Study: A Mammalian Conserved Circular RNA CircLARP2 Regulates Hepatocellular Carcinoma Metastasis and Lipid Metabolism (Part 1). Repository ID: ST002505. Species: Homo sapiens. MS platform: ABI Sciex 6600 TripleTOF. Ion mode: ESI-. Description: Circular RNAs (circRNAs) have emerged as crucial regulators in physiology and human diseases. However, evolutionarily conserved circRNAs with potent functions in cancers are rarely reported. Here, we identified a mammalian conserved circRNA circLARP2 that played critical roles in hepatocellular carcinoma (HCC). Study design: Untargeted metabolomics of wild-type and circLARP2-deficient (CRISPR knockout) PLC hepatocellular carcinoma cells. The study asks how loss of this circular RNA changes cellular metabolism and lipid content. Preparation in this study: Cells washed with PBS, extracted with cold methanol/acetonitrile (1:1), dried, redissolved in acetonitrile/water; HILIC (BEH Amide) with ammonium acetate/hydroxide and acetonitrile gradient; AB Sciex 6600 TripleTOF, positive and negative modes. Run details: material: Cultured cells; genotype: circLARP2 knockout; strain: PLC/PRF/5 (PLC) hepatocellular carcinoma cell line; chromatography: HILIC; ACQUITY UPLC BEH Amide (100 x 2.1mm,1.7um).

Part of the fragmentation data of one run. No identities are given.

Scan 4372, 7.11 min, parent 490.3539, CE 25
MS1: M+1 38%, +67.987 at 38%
mass/charge	218.9826	422.3654	490.3538
I	5	100	9

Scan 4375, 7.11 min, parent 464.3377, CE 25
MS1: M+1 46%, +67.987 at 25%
mass/charge	174.9569	191.9465	396.3497	464.3362
I	9	18	100	14

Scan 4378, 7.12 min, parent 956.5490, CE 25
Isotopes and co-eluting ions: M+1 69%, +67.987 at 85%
mass/charge	112.9850	120.1038	159.1427	192.1869	255.0844	342.6995
I	100	9	9	8	9	10

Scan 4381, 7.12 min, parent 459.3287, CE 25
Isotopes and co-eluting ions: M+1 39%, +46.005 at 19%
mass/charge	119.0444	174.9555	196.9313	254.9218	459.3288
I	4	5	4	6	100

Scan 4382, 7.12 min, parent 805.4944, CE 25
mass/charge	112.9853	144.1548	152.9956	215.2430	215.2635	241.0137	253.2193	267.2343	281.2500	283.2438	304.1817	327.2345	600.1989	805.4948
I	21	13	19	24	14	31	22	90	18	20	13	40	12	100

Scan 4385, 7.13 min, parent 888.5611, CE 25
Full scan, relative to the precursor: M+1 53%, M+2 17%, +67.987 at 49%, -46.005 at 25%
mass/charge	112.9849	213.8494	301.8652	403.7129	531.4203
I	100	22	7	6	6

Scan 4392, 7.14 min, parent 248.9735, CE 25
mass/charge	112.9849	180.9095	248.9740
I	100	9	75

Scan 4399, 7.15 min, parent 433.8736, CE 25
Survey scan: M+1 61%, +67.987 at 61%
mass/charge	78.1480	87.7708	127.0167	174.9564	297.6364
I	27	18	20	100	26

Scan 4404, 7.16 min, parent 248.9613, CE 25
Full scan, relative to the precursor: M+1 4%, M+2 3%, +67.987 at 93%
mass/charge	112.9849	180.9120
I	100	7

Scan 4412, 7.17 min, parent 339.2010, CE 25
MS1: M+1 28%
mass/charge	82.0515	134.9762	181.0688	202.9651	270.8914	292.9111	339.2012
I	5	8	5	10	5	6	100

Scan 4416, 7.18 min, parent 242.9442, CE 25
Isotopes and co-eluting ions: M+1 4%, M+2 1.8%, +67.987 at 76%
mass/charge	146.9608	174.9559
I	25	100

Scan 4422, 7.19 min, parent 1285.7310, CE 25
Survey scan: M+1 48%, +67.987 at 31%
mass/charge	78.9839	114.0364	125.9430	255.7227	352.3080	362.8474	418.7883	616.6929	945.4292	1225.8779
I	70	81	69	77	78	91	92	73	89	100

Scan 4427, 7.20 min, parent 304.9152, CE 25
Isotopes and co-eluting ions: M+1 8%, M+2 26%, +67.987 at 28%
mass/charge	146.9608	174.9559
I	17	100

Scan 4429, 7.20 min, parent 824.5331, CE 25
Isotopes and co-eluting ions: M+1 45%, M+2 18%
mass/charge	125.0968	171.1031	201.1154	227.2012	255.2352	293.8854	341.6527	392.1577
I	54	100	29	49	90	32	34	34

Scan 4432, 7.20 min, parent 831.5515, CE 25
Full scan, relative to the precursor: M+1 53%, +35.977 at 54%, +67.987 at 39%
mass/charge	112.9850	118.9118	126.9258	143.8731	241.0128	253.2184	279.2330	281.0499	415.2280	652.9319	703.5474
I	100	6	7	6	16	17	15	6	8	7	14

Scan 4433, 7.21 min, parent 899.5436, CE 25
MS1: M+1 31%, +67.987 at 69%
mass/charge	94.9851	112.9848	132.1493	171.0064	180.9740	214.9104	214.9307	353.9020	410.4017	703.5427
I	10	100	10	30	9	11	21	9	10	15

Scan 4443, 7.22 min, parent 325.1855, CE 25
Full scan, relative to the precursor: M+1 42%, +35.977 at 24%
mass/charge	104.9529	126.9042	146.9602	174.9560	189.0079	196.0979	210.9494	301.9033	325.1843
I	6	6	5	8	28	3	5	7	100

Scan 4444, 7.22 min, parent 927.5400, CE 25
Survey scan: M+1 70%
mass/charge	78.9580	83.9848	112.9854	152.9954	214.0424	226.1882	281.9839	301.9487	370.2091	435.2546	785.8723	927.5402
I	14	13	12	100	35	15	11	22	12	77	12	38

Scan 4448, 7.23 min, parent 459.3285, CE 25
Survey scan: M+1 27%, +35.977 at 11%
mass/charge	102.9564	112.9851	141.0107	174.9565	459.3292
I	5	5	4	8	100

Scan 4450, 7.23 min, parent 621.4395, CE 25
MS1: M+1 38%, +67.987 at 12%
mass/charge	84.7188	185.7148	499.4955
I	100	94	100

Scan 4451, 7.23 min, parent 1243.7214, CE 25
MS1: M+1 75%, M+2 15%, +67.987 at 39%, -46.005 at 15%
mass/charge	101.0233	108.8805	113.0235	161.0455	664.6412	1197.7083
I	60	45	69	83	49	100

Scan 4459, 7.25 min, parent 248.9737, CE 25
mass/charge	112.9849	180.9125	248.9741
I	100	9	79

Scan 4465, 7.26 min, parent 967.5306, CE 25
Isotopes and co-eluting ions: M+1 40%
mass/charge	96.8652	112.9849	148.1673	159.1271	230.8291	301.9456	418.8481	621.8547
I	17	100	16	16	19	24	21	18

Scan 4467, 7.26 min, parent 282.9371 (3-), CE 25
mass/charge	88.1653	91.3128	97.7313	109.0488	132.4378	146.9610	146.9825	152.9784	162.9689	174.9556	214.9493	217.9477	236.9312	445.7301	721.7001
I	15	12	11	13	13	100	19	21	13	13	30	18	18	13	14

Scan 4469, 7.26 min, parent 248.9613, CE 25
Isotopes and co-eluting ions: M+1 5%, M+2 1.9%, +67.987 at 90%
mass/charge	112.9849	180.9120
I	100	8

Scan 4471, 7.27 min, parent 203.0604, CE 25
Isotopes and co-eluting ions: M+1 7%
mass/charge	114.9382	118.9657	156.9995	158.9971	161.0130	203.0605
I	8	9	7	5	100	24

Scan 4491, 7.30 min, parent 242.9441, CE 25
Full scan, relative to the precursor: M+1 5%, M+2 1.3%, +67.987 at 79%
mass/charge	146.9608	174.9559
I	27	100

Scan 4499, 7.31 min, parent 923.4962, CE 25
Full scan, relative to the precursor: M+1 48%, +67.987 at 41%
mass/charge	102.9560	152.9967	241.0123	269.1845	820.9972	855.5060
I	16	12	21	14	15	100

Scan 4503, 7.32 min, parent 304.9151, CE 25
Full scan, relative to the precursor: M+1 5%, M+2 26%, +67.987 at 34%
mass/charge	146.9608	174.9559
I	18	100

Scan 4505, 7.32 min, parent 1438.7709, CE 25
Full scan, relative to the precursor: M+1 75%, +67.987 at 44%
mass/charge	87.0082	136.0090	198.9129	217.8003	290.0895	312.0723	358.8806	636.4349	670.2133	857.3546	963.0668	1370.7928
I	76	22	21	33	100	37	25	26	28	23	30	62

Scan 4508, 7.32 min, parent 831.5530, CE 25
mass/charge	112.9847	152.9956	157.9215	241.0126	253.2180	279.2332	282.2957	301.9037	506.2487	763.5632
I	100	18	15	38	37	61	14	31	15	14

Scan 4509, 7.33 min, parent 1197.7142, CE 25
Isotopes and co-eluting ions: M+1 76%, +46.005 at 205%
mass/charge	102.9554	113.0241	161.0444	524.0648	579.3283	814.0607	1197.7170
I	44	61	100	49	47	49	87

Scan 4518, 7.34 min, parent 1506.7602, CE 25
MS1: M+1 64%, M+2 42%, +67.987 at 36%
mass/charge	85.2549	87.0075	90.5568	94.2504	123.8391	131.4318	289.8714	290.0897	419.4452	579.5908	709.4159	835.9561	1370.7677
I	41	58	42	40	41	37	43	100	41	47	43	44	58

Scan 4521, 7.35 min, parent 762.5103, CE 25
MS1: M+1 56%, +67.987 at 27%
mass/charge	153.0921	177.2282	322.2613	343.2294	436.2875	752.1496	762.5164
I	100	46	53	71	54	47	87

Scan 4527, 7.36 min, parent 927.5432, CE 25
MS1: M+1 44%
mass/charge	152.9957	435.2526	442.4638	927.5472
I	100	65	24	59

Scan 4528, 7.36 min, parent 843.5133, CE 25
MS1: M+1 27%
mass/charge	112.9850	180.4784	305.2498	843.5095
I	47	26	46	100

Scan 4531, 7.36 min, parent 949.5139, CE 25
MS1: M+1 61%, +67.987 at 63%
mass/charge	112.9852	241.0116	746.2833	881.5269	935.0151	949.5138
I	31	40	28	100	28	41

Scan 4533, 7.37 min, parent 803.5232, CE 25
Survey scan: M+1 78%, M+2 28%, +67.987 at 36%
mass/charge	82.4156	90.7659	112.9849	194.2022	230.7057	335.7830
I	9	10	100	12	10	10

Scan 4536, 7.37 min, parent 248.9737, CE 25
mass/charge	112.9849	180.9124	248.9741
I	100	8	78

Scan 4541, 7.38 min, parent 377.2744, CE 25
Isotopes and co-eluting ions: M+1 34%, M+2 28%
mass/charge	80.9271	104.9530	112.9851	148.8519	301.8978
I	32	100	42	38	57

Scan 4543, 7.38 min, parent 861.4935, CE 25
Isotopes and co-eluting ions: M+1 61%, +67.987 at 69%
mass/charge	85.0763	174.9562	228.1134	255.2339	327.2379	329.3794	425.4940	772.4752	793.5081
I	18	44	24	100	44	21	23	22	41

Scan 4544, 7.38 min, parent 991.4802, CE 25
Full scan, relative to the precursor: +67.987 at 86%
mass/charge	112.9856	183.0138	691.3132	855.5074
I	43	31	37	100

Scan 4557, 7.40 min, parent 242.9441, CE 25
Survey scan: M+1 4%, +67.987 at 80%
mass/charge	146.9607	174.9558
I	27	100

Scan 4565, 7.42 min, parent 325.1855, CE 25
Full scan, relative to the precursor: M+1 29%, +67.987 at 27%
mass/charge	104.9530	118.1430	146.9607	174.9554	189.0081	210.9497	279.8613	325.1846
I	4	3	5	7	31	6	4	100

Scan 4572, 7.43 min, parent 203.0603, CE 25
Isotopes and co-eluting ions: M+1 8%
mass/charge	114.9379	118.9658	156.9985	158.9969	161.0129	203.0603
I	10	9	7	5	100	27

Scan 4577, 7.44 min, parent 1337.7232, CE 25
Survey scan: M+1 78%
mass/charge	113.0236	180.7810	400.1901	625.9316	759.4764	1279.1075
I	87	80	78	88	95	100

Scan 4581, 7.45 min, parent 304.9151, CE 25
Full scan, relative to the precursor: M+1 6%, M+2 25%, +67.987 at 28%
mass/charge	146.9608	174.9559
I	17	100

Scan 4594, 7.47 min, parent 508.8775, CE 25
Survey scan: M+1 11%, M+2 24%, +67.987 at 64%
mass/charge	174.9557	301.9030	304.9150	426.8381
I	51	10	100	5

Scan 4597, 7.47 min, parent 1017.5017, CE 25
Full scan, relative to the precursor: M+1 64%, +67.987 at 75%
mass/charge	101.9342	112.9848	241.0130	281.2503	301.2177	478.6599	827.2875	881.5284
I	14	27	21	26	21	15	17	100

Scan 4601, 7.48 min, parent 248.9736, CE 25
mass/charge	112.9849	180.9123	248.9740
I	100	9	93

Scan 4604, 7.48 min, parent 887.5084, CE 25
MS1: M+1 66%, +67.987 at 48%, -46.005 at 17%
mass/charge	112.9851	281.2498	283.2435	327.2340	745.1928	787.9360	819.5215
I	9	100	21	53	6	7	40

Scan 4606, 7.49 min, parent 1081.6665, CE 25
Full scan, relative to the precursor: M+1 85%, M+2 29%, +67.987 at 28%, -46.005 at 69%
mass/charge	89.0234	101.0232	143.0344	208.1281	243.8062	262.9583	283.7671	340.8755	615.0807	671.6650	832.5786	979.4630	1035.6567
I	48	35	30	29	29	28	34	26	29	27	45	32	100

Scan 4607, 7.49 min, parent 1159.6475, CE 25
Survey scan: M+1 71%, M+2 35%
mass/charge	301.9031	310.8358	400.8091	439.9640	492.4391	1159.6417
I	34	14	16	18	16	100

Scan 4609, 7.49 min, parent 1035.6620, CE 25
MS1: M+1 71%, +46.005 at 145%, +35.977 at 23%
mass/charge	89.0235	100.0392	101.0235	112.9851	113.0234	119.0349	161.0454	179.0555	202.0729	301.9472	419.4195	508.4801	530.5737	618.5651	670.5335	812.5953	832.5809	1035.6622
I	44	13	42	15	21	22	22	14	19	29	12	14	13	13	19	13	33	100

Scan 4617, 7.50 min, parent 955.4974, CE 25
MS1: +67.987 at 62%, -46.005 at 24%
mass/charge	81.9575	188.9196	281.2500	283.2415	322.9865	327.2352	547.3088	552.5667	819.5194
I	22	20	100	21	18	89	24	18	72

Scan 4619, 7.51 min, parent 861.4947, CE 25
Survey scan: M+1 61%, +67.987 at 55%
mass/charge	75.9860	255.2337	327.2349	454.7956	607.4912	625.3824	688.9907	793.5020
I	17	100	37	19	19	24	27	94

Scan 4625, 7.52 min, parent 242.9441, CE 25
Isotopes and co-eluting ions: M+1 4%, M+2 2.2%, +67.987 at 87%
mass/charge	146.9608	174.9559
I	26	100

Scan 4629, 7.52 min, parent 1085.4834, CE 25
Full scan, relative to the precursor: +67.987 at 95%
mass/charge	93.1192	102.9712	112.9849	236.9533	283.2901	398.4380	575.3362	614.2390	881.5232
I	15	17	22	18	17	20	18	16	100

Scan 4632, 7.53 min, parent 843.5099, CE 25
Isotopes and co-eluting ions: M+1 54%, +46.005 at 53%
mass/charge	112.9852	133.0330	152.9969	217.9419	241.0135	241.2190	303.2345	305.2510	327.2320	775.5690	843.5073
I	16	12	14	14	30	28	29	26	23	16	100

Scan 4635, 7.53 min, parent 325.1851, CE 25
mass/charge	104.9530	126.9044	146.9618	156.9984	174.9555	189.0075	216.0918	259.8782	325.1847
I	6	5	6	4	6	30	4	4	100
